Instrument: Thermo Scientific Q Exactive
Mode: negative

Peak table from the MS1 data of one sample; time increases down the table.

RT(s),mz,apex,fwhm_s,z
146,149.009,2.1e5,2,-
146,297.280,1.0e5,5,1
146,138.056,8.1e4,9,-
146,182.046,3.6e5,7,1
146,301.217,3.4e5,6,1
146,379.252,2.7e5,5,1
146,76.970,2.2e5,18,-
146,567.535,1.6e5,5,1
146,224.028,1.4e5,2,-
146,132.868,1.0e5,20,-
146,134.894,1.0e5,33,-
146,339.927,8.0e4,16,-
146,309.279,7.2e4,5,-
146,177.996,6.9e4,6,-
146,124.984,5.1e4,11,-
147,343.285,2.8e5,5,-
147,166.040,2.4e5,3,-
147,255.360,2.2e5,2,-
147,101.024,1.8e5,22,-
147,167.037,1.5e5,2,-
147,134.865,5.3e4,18,-
147,329.269,4.8e4,7,-
147,169.833,4.5e4,21,-
147,167.836,5.6e4,21,-
147,107.050,4.8e4,5,-
147,150.056,4.6e4,22,-
147,141.067,4.2e4,24,-
148,539.504,3.9e5,5,1
148,592.363,6.0e4,3,-
148,171.012,5.0e4,7,-
148,351.221,3.6e5,5,1
148,301.238,7.1e4,6,-
148,277.217,6.8e4,6,-
148,254.030,6.7e4,5,-
149,253.217,1.8e5,6,1
149,256.366,1.6e5,5,-
149,171.102,9.6e4,11,-
149,163.040,8.9e4,6,-
149,93.034,7.0e4,49,-
149,258.239,5.9e4,5,-
149,968.222,5.9e4,6,-
149,393.241,5.8e4,7,-
149,309.170,5.0e4,5,-
150,251.013,1.1e5,7,-
150,529.848,8.9e4,6,-
150,312.908,5.8e4,10,-
150,149.024,1.6e5,6,-
150,823.738,1.2e5,4,1
150,894.204,7.2e4,7,1
150,701.536,5.6e4,5,-
150,277.181,4.3e4,5,-
150,875.535,4.1e4,3,-
151,299.201,3.5e5,5,1
151,773.587,1.9e5,6,1
151,501.431,1.5e5,7,1
151,201.149,1.0e5,5,-
151,653.536,7.4e4,6,-
151,915.597,7.3e4,7,1
151,727.551,6.9e4,7,1
151,670.534,6.2e4,6,-
151,725.536,5.5e4,6,1
151,969.223,5.1e4,7,-
151,630.495,4.1e4,5,-
151,795.708,3.8e4,4,-
151,703.551,1.5e5,6,1
151,651.520,1.2e5,6,1
151,675.521,1.1e5,7,1
151,529.072,9.8e4,6,1
151,613.505,8.9e4,7,-
151,527.446,8.1e4,6,-
151,677.536,7.6e4,6,-
151,699.520,7.2e4,8,1
151,601.495,7.1e4,6,-
151,820.186,7.0e4,7,1
151,739.478,6.9e4,6,1
151,557.493,6.6e4,6,-
151,313.238,5.7e4,4,-
151,475.406,5.3e4,7,-
151,229.009,5.3e4,10,-
151,723.520,5.2e4,6,1
151,697.562,4.8e4,7,1
151,145.050,3.9e4,6,-
152,236.105,2.1e5,5,1
152,221.155,1.6e5,5,1
152,180.030,5.0e4,13,-
152,125.899,4.0e4,10,-
152,681.296,3.8e4,6,-
152,669.531,1.4e5,7,-
152,356.171,1.4e5,6,1
152,431.139,1.2e5,6,1
152,711.448,1.0e5,8,1
152,220.147,7.0e4,12,-
152,679.552,6.6e4,8,1
152,329.152,5.8e4,6,-
152,121.004,5.1e4,12,-
152,157.024,3.7e4,13,-
153,297.243,4.3e5,6,1
153,213.186,1.4e5,6,-
153,533.420,9.4e4,6,1
153,621.473,8.8e4,6,1
153,746.168,7.6e4,7,1
153,235.181,6.0e4,19,-
153,699.578,5.8e4,6,-
153,698.286,5.2e4,10,-
153,643.515,4.3e4,4,-
153,253.075,3.9e4,10,-
153,757.620,3.8e4,5,-
154,701.557,2.9e5,5,1
154,585.328,2.0e5,5,1
154,697.291,1.9e5,6,1
154,729.588,1.9e5,6,1
154,132.045,1.5e5,32,-
154,571.457,1.4e5,6,1
154,671.547,1.3e5,6,1
154,239.177,1.1e5,6,-
154,155.027,9.8e4,31,-
154,598.130,7.7e4,5,1
154,672.149,7.1e4,6,1
154,253.123,6.3e4,4,-
154,223.134,6.2e4,6,-
154,641.536,6.0e4,8,-
154,163.061,5.7e4,9,-
154,313.254,5.7e4,6,-
154,605.478,5.3e4,5,-
154,681.323,5.2e4,6,-
154,669.174,4.8e4,8,-
154,119.947,4.5e4,19,-
154,822.165,4.1e4,9,1
154,711.288,4.1e4,5,-
154,743.193,4.0e4,5,-
154,445.084,2.7e5,10,1
154,221.082,1.3e5,5,-
154,238.941,1.3e5,6,-
154,123.902,1.0e5,16,-
154,748.147,6.1e4,7,1
154,188.951,5.9e4,4,-
154,305.024,5.8e4,5,-
154,391.288,5.5e4,20,-
154,543.426,4.5e4,5,-
154,585.431,4.4e4,5,-
154,435.288,4.3e4,5,-
154,190.948,4.3e4,5,-
154,505.105,4.0e4,7,-
154,125.900,3.9e4,18,-
155,595.541,1.3e5,6,1
155,637.173,6.6e4,6,-
155,623.573,6.1e4,6,1
155,407.257,6.0e4,5,-
155,120.045,5.6e4,9,-
155,239.023,5.4e4,9,-
155,445.244,4.9e4,6,-
155,179.038,3.5e5,43,-
155,431.087,3.3e5,7,1
155,390.240,1.9e5,6,1
155,164.973,1.2e5,6,-
155,444.250,7.2e4,8,-
155,354.301,3.7e4,5,-
156,207.166,8.0e4,2,-
156,537.147,4.1e4,5,-
157,269.212,2.4e5,6,1
157,250.145,2.3e5,8,1
157,311.202,7.6e4,5,-
157,167.045,5.7e4,8,-
157,168.030,5.4e4,10,-
157,524.111,5.3e4,6,-
157,510.059,4.9e4,5,-
157,387.061,4.6e4,6,-
157,443.247,4.3e5,8,-
157,138.019,3.9e5,17,-
157,185.154,1.9e5,6,-
157,291.196,1.6e5,7,1
157,706.635,8.7e4,8,1
157,150.013,7.3e4,8,-
157,450.093,5.6e4,5,-
158,165.107,1.2e5,5,-
158,505.176,9.1e4,6,-
158,301.119,3.9e4,5,-
158,357.068,2.0e5,8,-
158,165.109,1.5e5,8,-
158,196.994,1.4e5,65,-
158,96.977,9.1e4,17,-
158,600.109,7.4e4,5,-
158,505.051,6.6e4,10,-
158,388.096,6.6e4,12,-
158,674.128,6.5e4,7,-
158,424.380,5.0e4,5,-
158,401.087,4.9e4,5,-
158,676.107,4.7e4,3,-
158,436.040,4.4e4,2,-
158,167.044,4.4e4,12,-
158,95.010,3.8e4,13,-
159,225.007,3.3e5,9,-
159,76.970,3.1e5,23,-
159,74.990,2.7e5,3,-
159,150.009,1.8e5,14,-
159,501.416,1.7e5,8,-
159,537.201,7.4e4,6,-
159,142.051,7.0e4,5,-
159,188.035,6.5e4,8,-
159,526.090,5.5e4,3,-
